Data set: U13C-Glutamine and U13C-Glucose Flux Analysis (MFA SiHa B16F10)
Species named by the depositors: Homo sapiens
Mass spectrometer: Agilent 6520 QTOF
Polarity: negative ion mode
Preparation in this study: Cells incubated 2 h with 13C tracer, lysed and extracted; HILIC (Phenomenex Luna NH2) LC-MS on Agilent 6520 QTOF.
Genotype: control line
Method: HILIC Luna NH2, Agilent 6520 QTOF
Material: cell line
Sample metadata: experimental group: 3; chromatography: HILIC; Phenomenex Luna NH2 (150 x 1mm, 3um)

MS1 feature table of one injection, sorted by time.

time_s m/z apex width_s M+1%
365 789.583 3.5e3 37 -
365 740.522 2.9e3 67 -
366 723.515 3.1e3 54 -
366 115.045 2.3e3 6 -
366 344.094 1.4e3 23 -
367 209.065 1.3e3 14 -
370 1176.235 3.3e3 6 -
370 1033.988 2.4e3 4 -
370 880.022 2.1e3 5 -
370 1030.010 1.8e3 4 -
370 939.999 1.6e3 7 -
370 803.591 1.2e3 22 -
370 233.092 1.2e3 9 -
370 727.992 1.1e3 29 -
371 741.525 1.6e3 56 44
371 387.162 1.6e3 19 -
371 286.096 1.3e3 10 -
371 833.587 1.1e3 35 -
372 724.519 1.2e3 50 -
373 672.496 2.8e3 49 -
373 174.955 2.2e3 96 -
373 318.103 2.0e3 22 -
375 345.095 2.6e3 11 -
375 334.125 1.4e3 14 -
375 212.076 1.2e3 24 -
376 602.326 3.1e3 73 36
376 289.068 2.2e3 11 -
376 751.544 1.2e3 27 -
376 861.557 1.1e3 19 -
377 173.098 1.3e3 6 -
378 156.946 1.5e3 86 -
378 253.019 1.1e3 47 -
379 830.590 2.5e3 53 -
379 619.288 2.2e3 39 32
379 413.169 1.8e3 68 -
379 891.586 1.4e3 63 -
379 604.333 1.2e3 60 -
380 223.051 2.3e3 47 -
380 285.045 1.4e3 12 -
381 774.542 3.4e3 43 -
381 802.592 1.7e3 57 67
381 388.131 1.3e3 7 -
382 193.054 2.9e3 116 -
382 765.549 1.7e3 28 -
382 673.499 1.3e3 39 -
383 571.292 1.2e3 9 -
383 176.982 1.1e3 48 -
384 136.936 3.7e3 100 -
384 258.920 1.7e3 92 -
384 832.567 1.6e3 17 -
384 831.596 1.5e3 54 -
384 367.243 1.1e3 45 -
385 391.123 3.5e3 43 -
385 141.016 2.4e3 114 -
386 352.144 1.5e3 41 -
387 265.147 3.2e3 66 -
387 139.984 1.4e3 46 -
387 635.208 1.2e3 34 -
387 803.591 1.2e3 32 -
387 286.101 1.1e3 11 -
387 861.553 1.1e3 22 62
388 249.030 2.1e3 46 -
388 388.130 1.8e3 37 -
388 242.175 1.6e3 28 -
388 215.034 1.5e3 52 -
389 698.512 3.2e3 44 -
389 343.092 2.6e3 16 -
389 598.305 2.3e3 33 -
389 766.540 2.1e3 57 51
389 232.924 1.9e3 83 -
389 116.962 1.6e3 76 -
389 285.045 1.5e3 9 -
389 325.032 1.4e3 34 -
389 336.898 1.4e3 59 -
390 441.133 3.7e3 40 -
390 171.006 2.4e3 22 -
390 157.086 1.7e3 104 -
390 253.020 1.2e3 27 -
391 443.132 2.0e3 39 -
391 229.138 1.6e3 8 -
391 387.168 1.4e3 10 -
391 272.097 1.4e3 21 -
391 519.111 1.2e3 39 38
392 229.094 2.6e3 59 -
392 275.106 1.7e3 88 -
392 155.946 1.7e3 93 -
392 171.137 1.5e3 15 -
392 261.057 1.1e3 15 -
393 182.045 2.5e3 25 -
393 194.939 1.7e3 59 -
393 263.024 1.3e3 12 -
393 128.037 1.2e3 23 -
393 702.512 1.2e3 51 50
394 289.059 2.5e3 14 -
394 335.138 1.8e3 55 -
394 728.524 1.5e3 52 -
394 806.540 1.4e3 4 -
394 375.131 1.4e3 24 -
394 352.080 1.4e3 44 -
395 256.095 1.1e3 38 -
395 206.010 1.1e3 49 -
396 318.099 2.1e3 27 -
396 699.508 1.8e3 71 -
396 292.891 1.6e3 42 -
396 673.490 1.2e3 24 -
397 247.042 4.0e3 40 -
397 174.059 3.0e3 73 -
397 211.076 2.7e3 9 -
398 170.043 1.1e3 47 -
399 574.298 2.1e3 27 25
399 387.165 1.3e3 11 -
400 171.006 2.3e3 26 -
400 352.079 1.8e3 18 -
400 291.104 1.4e3 33 -
400 279.081 1.1e3 14 -
400 233.045 1.1e3 10 -
400 256.090 1.1e3 15 -
401 165.057 3.0e3 15 -
401 571.287 1.7e3 39 -
401 267.073 1.5e3 31 -
401 286.096 1.1e3 23 -
402 373.068 1.3e3 16 -
402 348.154 1.1e3 16 -
403 794.557 2.7e3 53 -
403 208.070 2.4e3 159 -
403 417.073 1.6e3 6 -
404 572.285 1.1e3 43 -
405 465.168 2.5e3 14 -
405 173.094 2.0e3 45 -
405 279.077 1.5e3 9 -
405 285.045 1.4e3 15 -
406 131.070 2.0e3 27 -
407 850.624 1.3e3 42 -
408 599.502 2.1e3 32 -
409 267.076 1.5e3 16 -
409 345.116 1.4e3 7 -
409 218.026 1.1e3 13 -
410 256.235 1.2e3 99 -
410 220.059 1.0e3 72 -
411 575.483 1.8e3 32 -
411 393.140 1.1e3 19 -
413 580.505 2.3e3 32 40
413 235.180 2.3e3 96 -
413 333.117 1.7e3 30 -
413 279.081 1.4e3 10 -
413 275.107 1.3e3 19 -
413 848.614 1.1e3 45 54
414 534.222 3.7e3 32 -
414 173.957 2.6e3 104 -
414 352.856 1.1e3 44 -
414 556.205 1.1e3 30 -
415 578.499 1.8e3 34 49
415 790.549 1.7e3 11 72
415 360.129 1.1e3 38 -
416 573.483 3.9e3 37 -
416 291.099 1.9e3 8 -
416 284.267 1.9e3 59 -
416 352.072 1.7e3 23 -
416 795.562 1.5e3 51 -
417 366.149 3.5e3 40 -
417 437.168 3.2e3 31 25
417 576.491 1.7e3 33 -
418 171.135 1.5e3 56 -
418 584.516 1.4e3 40 -
418 212.077 1.4e3 43 -
418 318.094 1.2e3 14 -
419 600.234 1.8e3 77 51
419 115.074 1.2e3 50 -
420 253.020 1.2e3 16 -
420 854.556 1.2e3 33 58
421 582.510 2.4e3 36 -
421 289.057 2.1e3 33 -
422 352.853 1.2e3 63 -
422 209.066 1.1e3 41 -
423 847.610 2.1e3 65 -
423 846.591 1.7e3 19 -
423 291.098 1.6e3 19 -
424 354.034 1.9e3 36 -
424 218.022 1.8e3 34 -
424 399.096 1.8e3 30 -
424 388.814 1.3e3 72 -
424 203.075 1.3e3 12 -
424 165.053 1.1e3 8 -
424 583.511 1.1e3 49 -
425 392.137 3.7e3 39 -
425 280.025 2.0e3 32 -
425 600.526 1.6e3 10 52
426 211.077 3.9e3 83 -
426 407.155 2.4e3 74 -
426 177.040 2.2e3 58 -
426 782.497 1.5e3 30 51
426 542.523 1.4e3 45 -
427 940.647 2.9e3 39 -
427 205.157 1.2e3 81 -
427 544.530 1.2e3 39 -
428 599.231 3.8e3 92 -
428 242.174 3.6e3 21 -
429 262.069 2.8e3 52 -
429 242.079 2.2e3 21 -
429 604.550 1.8e3 34 -
